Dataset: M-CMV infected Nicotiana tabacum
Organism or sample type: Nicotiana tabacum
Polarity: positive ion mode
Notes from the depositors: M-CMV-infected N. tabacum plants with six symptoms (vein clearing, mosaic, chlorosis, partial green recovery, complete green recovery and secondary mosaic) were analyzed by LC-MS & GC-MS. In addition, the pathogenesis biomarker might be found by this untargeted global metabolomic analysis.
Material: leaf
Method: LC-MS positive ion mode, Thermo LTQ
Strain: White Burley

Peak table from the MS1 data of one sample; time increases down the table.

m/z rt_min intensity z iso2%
518.5 3.04 1.2e4 - -
437.3 3.04 1.2e4 - -
536.1 3.04 1.2e4 - -
525.4 3.04 9.4e3 1 -
505.1 3.04 9.2e3 - -
220.2 3.05 2.2e4 - -
454.3 3.05 2.2e4 1 -
606.2 3.05 2.0e4 - -
389.1 3.05 1.4e4 - -
227.1 3.05 1.3e4 - -
505.4 3.05 1.2e4 - -
307.3 3.05 1.1e4 - -
252.2 3.05 1.0e4 - -
578.8 3.05 9.6e3 - -
321.2 3.05 9.6e3 - -
573.4 3.05 9.4e3 - -
554.5 3.05 9.3e3 - -
668.6 3.05 8.4e3 - -
405.5 3.05 3.8e4 - -
496.5 3.05 2.4e4 - -
225.1 3.05 2.0e4 - -
799.1 3.05 2.0e4 1 -
497.5 3.05 1.7e4 1 -
260.1 3.05 1.1e4 - -
442.1 3.05 9.2e3 - -
347.8 3.05 9.0e3 - -
736.0 3.07 4.6e4 - -
768.7 3.07 1.1e4 - -
138.1 3.07 2.4e4 - -
309.2 3.07 1.4e4 - -
438.3 3.07 9.5e3 - -
121.1 3.07 9.4e3 - -
370.2 3.08 5.2e4 1 -
162.1 3.08 3.4e4 - -
736.7 3.08 3.1e4 1 -
256.2 3.08 2.4e4 - -
257.3 3.08 9.5e3 - -
743.4 3.08 9.2e3 - -
84.0 3.09 3.6e4 - -
157.1 3.09 2.2e4 - -
160.3 3.09 1.3e4 - -
375.4 3.09 1.3e4 - -
128.1 3.09 9.5e3 - -
363.5 3.09 9.1e3 - -
177.1 3.09 8.4e3 - -
282.3 3.10 1.3e4 - -
479.0 3.10 8.5e3 - -
201.1 3.11 4.8e4 - -
352.1 3.11 1.6e4 - -
442.4 3.11 8.8e3 - -
437.3 3.11 1.4e4 - -
294.2 3.11 9.0e3 - -
218.1 3.12 3.1e4 - -
223.1 3.12 1.6e4 - -
293.2 3.12 9.6e3 - -
266.1 3.13 4.4e4 - -
346.3 3.14 2.8e4 - -
418.1 3.14 2.5e4 1 -
347.4 3.14 2.0e4 - -
238.3 3.14 3.1e4 - -
536.3 3.15 2.8e4 - -
519.1 3.15 1.9e4 1 -
257.2 3.16 2.7e4 - -
390.1 3.16 1.9e4 - -
411.4 3.16 1.3e4 - -
324.2 3.16 1.2e4 - -
395.3 3.16 1.1e4 - -
345.4 3.16 1.1e4 - -
617.3 3.16 8.8e3 1 -
356.0 3.17 3.5e4 1 -
476.5 3.17 3.3e4 1 -
260.2 3.17 2.2e4 - -
432.2 3.17 1.6e4 - -
340.2 3.17 1.6e4 - -
437.4 3.17 1.0e4 - -
261.3 3.17 8.4e3 - -
92.1 3.17 1.5e4 - -
437.1 3.17 1.3e4 - -
354.3 3.17 1.3e4 - -
250.1 3.17 9.8e3 - -
311.3 3.17 8.8e3 - -
400.3 3.18 2.1e4 - -
193.1 3.19 4.7e4 - -
405.3 3.19 1.6e4 - -
308.7 3.19 9.5e3 - -
554.1 3.20 4.5e4 - -
272.2 3.20 3.3e4 1 -
659.4 3.20 1.5e4 - -
685.6 3.20 1.5e4 - -
379.3 3.20 1.4e4 - -
654.0 3.20 8.5e3 - -
694.5 3.20 8.4e3 - -
710.4 3.21 2.3e4 - -
347.3 3.21 1.7e4 - -
449.8 3.22 3.8e4 - -
511.3 3.22 1.4e4 - -
277.7 3.22 1.2e4 - -
632.6 3.22 1.0e4 - -
703.6 3.22 3.6e4 - -
726.5 3.22 3.1e4 1 -
348.2 3.22 2.8e4 - -
538.3 3.22 2.8e4 - -
630.7 3.22 2.5e4 1 -
449.4 3.22 2.0e4 - -
448.6 3.22 1.2e4 - -
319.1 3.22 1.2e4 - -
359.3 3.22 1.1e4 - -
540.2 3.23 2.6e4 - -
516.7 3.23 1.4e4 - -
685.8 3.24 1.7e4 - -
262.2 3.24 1.3e4 - -
298.1 3.24 1.1e4 - -
683.8 3.24 1.0e4 - -
276.2 3.24 8.9e3 - -
700.1 3.24 2.3e4 1 26
855.3 3.24 1.5e4 1 -
425.9 3.24 9.3e3 - -
296.3 3.25 3.1e4 - -
214.1 3.25 1.9e4 - -
105.2 3.25 1.4e4 - -
396.8 3.25 1.4e4 1 -
297.3 3.25 1.2e4 - -
346.3 3.25 1.1e4 - -
295.3 3.26 2.4e4 - -
386.4 3.26 9.2e3 - -
423.2 3.26 2.9e4 1 10
231.2 3.26 2.8e4 - -
492.2 3.26 2.7e4 1 24
434.3 3.26 1.8e4 1 -
293.2 3.26 1.6e4 - -
370.2 3.26 1.4e4 - -
156.3 3.26 1.3e4 - -
519.0 3.26 1.3e4 - -
497.5 3.26 1.3e4 - -
355.4 3.26 1.2e4 - -
439.4 3.26 1.1e4 - -
365.9 3.26 1.0e4 - -
654.2 3.26 9.9e3 1 -
252.2 3.26 9.4e3 - -
101.1 3.27 1.1e4 - -
352.2 3.27 8.7e3 - -
520.4 3.28 2.6e4 1 -
481.3 3.28 9.2e3 - -
240.2 3.29 5.0e4 - -
540.3 3.29 2.9e4 1 -
268.2 3.29 2.5e4 - -
462.5 3.29 2.3e4 - -
226.2 3.29 2.1e4 - -
545.4 3.29 1.8e4 1 -
222.2 3.29 1.2e4 - -
503.5 3.29 8.9e3 - -
438.3 3.29 1.4e4 - -
463.5 3.29 1.3e4 - -
273.2 3.29 1.1e4 - -
403.9 3.29 8.7e3 - -
159.1 3.30 4.6e4 - -
292.2 3.30 1.2e4 - -
404.4 3.30 8.6e3 - -
361.2 3.31 8.7e3 - -
247.2 3.32 2.0e4 - -
80.2 3.32 1.4e4 - -
379.3 3.32 1.4e4 - -
257.2 3.32 9.0e3 - -
362.3 3.33 8.9e3 - -
338.0 3.34 4.0e4 1 -
663.2 3.34 2.2e4 - -
406.3 3.34 1.6e4 - -
337.2 3.34 1.1e4 - -
640.9 3.34 1.1e4 - -
294.3 3.34 9.6e3 - -
407.3 3.34 8.4e3 - -
302.2 3.34 5.3e4 - -
726.4 3.35 5.0e4 1 14
686.3 3.35 3.7e4 - -
687.5 3.35 3.4e4 - -
307.3 3.35 3.3e4 1 -
710.5 3.35 1.9e4 1 -
256.2 3.35 1.2e4 - -
310.2 3.35 8.8e3 - -
315.3 3.36 1.4e4 - -
685.4 3.36 1.2e4 - -
282.2 3.36 9.8e3 - -
316.3 3.36 9.3e3 - -
429.4 3.36 8.8e3 - -
215.2 3.37 1.8e4 - -
129.1 3.37 1.8e4 - -
520.2 3.37 1.3e4 1 -
815.9 3.37 1.2e4 - -
564.5 3.38 1.8e4 1 -
273.3 3.38 1.2e4 - -
471.5 3.38 9.7e3 - -
343.3 3.39 3.7e4 1 24
268.1 3.39 2.7e4 - -
229.2 3.39 1.7e4 - -
262.2 3.39 1.3e4 - -
340.2 3.39 8.5e3 - -
270.2 3.39 4.1e4 - -
411.4 3.39 2.5e4 1 -
272.2 3.39 1.9e4 - -
431.3 3.39 9.5e3 - -
449.4 3.40 1.0e4 1 -
371.3 3.40 1.0e4 - -
357.1 3.41 3.8e4 1 -
538.1 3.41 3.0e4 1 -
519.2 3.41 2.2e4 - -
535.5 3.41 1.6e4 - -
381.3 3.41 1.4e4 - -
541.3 3.41 1.3e4 - -
543.4 3.41 1.3e4 - -
458.3 3.41 1.0e4 - -
463.4 3.41 8.6e3 - -
246.1 3.42 1.9e4 - -
552.1 3.42 1.8e4 1 -
148.1 3.42 1.4e4 - -
718.2 3.42 3.4e4 - -
873.4 3.42 1.1e4 - -
245.2 3.42 9.2e3 - -
384.2 3.43 1.3e4 - -
551.2 3.43 1.1e4 - -
303.4 3.44 3.4e4 - -
298.1 3.44 2.8e4 - -
297.5 3.44 1.7e4 - -
688.3 3.44 1.5e4 1 -
86.2 3.44 1.5e4 - -
299.2 3.44 1.1e4 - -
258.2 3.44 9.5e3 - -
173.1 3.45 3.8e4 - -
325.3 3.45 1.1e4 - -
192.1 3.46 2.9e4 - -
146.1 3.47 1.6e4 - -
313.1 3.47 1.4e4 - -
359.1 3.47 1.1e4 - -
175.1 3.47 1.1e4 - -
111.0 3.47 9.4e3 - -
177.1 3.47 9.1e3 - -
608.6 3.48 1.4e4 1 -
176.1 3.48 1.1e4 - -
326.1 3.48 3.9e4 - -
377.3 3.48 9.6e3 - -
361.3 3.49 2.3e4 - -
331.3 3.49 1.8e4 - -
487.5 3.49 1.6e4 1 -
378.3 3.49 1.5e4 - -
362.4 3.49 1.4e4 - -
383.4 3.49 1.1e4 - -
407.4 3.50 1.5e4 - -
482.3 3.50 1.3e4 1 -
119.0 3.50 1.3e4 - -
284.1 3.50 9.8e3 - -
347.3 3.51 2.4e4 - -
232.0 3.51 1.7e4 - -
292.2 3.51 1.5e4 - -
539.2 3.51 1.1e4 1 -
346.2 3.51 2.0e4 - -
348.2 3.51 1.4e4 - -
537.2 3.51 1.3e4 - -
351.2 3.51 1.1e4 - -
395.3 3.51 9.6e3 - -
666.9 3.52 3.1e4 - -
107.0 3.52 1.3e4 - -
779.5 3.52 9.9e3 - -
777.1 3.52 9.7e3 - -
157.1 3.53 2.3e4 - -
580.5 3.53 1.5e4 - -
162.1 3.53 1.4e4 - -
327.3 3.53 1.4e4 - -
686.3 3.53 1.0e4 - -
387.4 3.53 9.5e3 - -
305.2 3.53 3.5e4 1 -
105.1 3.53 2.2e4 - -
462.9 3.54 1.1e4 - -
344.3 3.55 3.5e4 1 -
216.2 3.55 1.7e4 - -
453.5 3.55 1.0e4 - -
821.2 3.55 2.2e4 1 -
335.3 3.55 1.8e4 - -
336.2 3.55 9.0e3 - -
485.5 3.56 2.3e4 1 -
480.3 3.56 1.1e4 - -
773.5 3.56 8.5e3 - -
94.1 3.57 1.7e4 - -
839.4 3.58 1.8e4 1 -
347.2 3.58 1.8e4 - -
320.3 3.58 1.2e4 - -
355.3 3.58 3.5e4 - -
406.2 3.58 2.8e4 - -
452.1 3.58 1.9e4 - -
380.2 3.58 1.8e4 - -
614.1 3.58 1.7e4 - -
293.4 3.58 1.5e4 - -
468.1 3.58 1.4e4 - -
294.3 3.58 1.1e4 - -
820.3 3.58 9.6e3 - -
487.2 3.58 8.8e3 - -
411.4 3.59 3.7e4 1 -
449.1 3.59 3.0e4 - -
450.0 3.59 2.5e4 - -
617.2 3.59 2.0e4 1 -
581.2 3.59 2.0e4 1 -
178.2 3.59 1.8e4 - -
254.2 3.59 1.6e4 - -
221.1 3.59 1.6e4 - -
598.2 3.59 1.5e4 - -
451.2 3.59 1.4e4 - -
363.4 3.59 1.3e4 - -
339.3 3.59 1.3e4 - -
441.8 3.59 1.1e4 - -
565.4 3.59 1.0e4 - -
432.1 3.59 9.6e3 - -
554.1 3.59 9.3e3 - -
712.4 3.59 9.2e3 - -
704.3 3.59 8.9e3 - -
234.9 3.60 4.8e4 - -
612.3 3.60 4.8e4 1 -
595.1 3.60 4.5e4 - -
413.4 3.60 4.1e4 - -
596.1 3.60 3.9e4 1 -
228.1 3.60 2.8e4 - -
376.5 3.60 2.6e4 - -
227.3 3.60 2.3e4 - -
314.2 3.60 2.0e4 - -
593.0 3.60 1.9e4 - -
350.2 3.60 1.7e4 - -
338.2 3.60 1.6e4 - -
386.0 3.60 1.6e4 - -
399.1 3.60 1.6e4 - -
482.6 3.60 1.5e4 - -
462.0 3.60 1.4e4 - -
354.3 3.60 1.3e4 - -
609.6 3.60 1.3e4 - -
507.4 3.60 1.2e4 - -
487.5 3.60 1.2e4 - -
381.3 3.60 1.2e4 - -
253.1 3.60 1.2e4 - -
436.2 3.60 1.1e4 - -
684.4 3.60 1.1e4 - -
364.3 3.60 1.0e4 - -
667.7 3.60 1.0e4 - -
718.3 3.60 1.0e4 1 -
422.5 3.60 9.0e3 - -
817.4 3.60 8.8e3 - -
387.0 3.60 8.5e3 - -
611.1 3.60 5.1e4 - -
448.2 3.60 4.3e4 - -
416.2 3.60 4.1e4 - -
332.3 3.60 3.7e4 - -
579.2 3.60 3.6e4 - -
337.2 3.60 3.5e4 - -
360.4 3.60 3.3e4 - -
580.3 3.60 3.2e4 - -
220.2 3.60 3.2e4 - -
594.3 3.60 3.2e4 - -
316.3 3.60 3.0e4 - -
359.2 3.60 2.5e4 - -
450.8 3.60 2.4e4 - -
518.3 3.60 2.2e4 - -
298.1 3.60 2.0e4 - -
494.1 3.60 1.9e4 - -
418.4 3.60 1.8e4 - -
344.3 3.60 1.8e4 - -
504.4 3.60 1.8e4 - -
289.2 3.60 1.5e4 - -
474.3 3.60 1.5e4 - -
742.4 3.60 1.5e4 - -
358.3 3.60 1.5e4 - -
348.2 3.60 1.4e4 - -
542.7 3.60 1.4e4 - -
460.6 3.60 1.3e4 - -
407.3 3.60 1.3e4 - -
352.2 3.60 1.2e4 - -
714.8 3.60 1.2e4 - -
458.5 3.60 1.2e4 - -
369.3 3.60 1.2e4 - -
761.8 3.60 1.2e4 - -
472.4 3.60 1.1e4 - -
353.4 3.60 1.1e4 - -
887.8 3.60 1.1e4 - -
356.4 3.60 1.1e4 - -
318.3 3.60 1.1e4 - -
423.4 3.60 1.1e4 - -
879.6 3.60 1.0e4 - -
514.4 3.60 1.0e4 - -
455.3 3.60 9.5e3 - -
311.2 3.60 9.5e3 - -
165.2 3.61 4.0e4 - -
517.2 3.61 4.0e4 1 -
417.3 3.61 3.5e4 - -
405.2 3.61 3.3e4 - -
414.3 3.61 2.8e4 - -
331.3 3.61 2.8e4 - -
420.4 3.61 2.6e4 - -
330.4 3.61 2.4e4 - -
410.4 3.61 2.1e4 - -
370.4 3.61 1.8e4 - -
421.4 3.61 1.7e4 1 -
615.3 3.61 1.6e4 - -
444.2 3.61 1.5e4 - -
359.5 3.61 1.4e4 - -
256.2 3.61 1.3e4 - -
317.2 3.61 1.3e4 - -
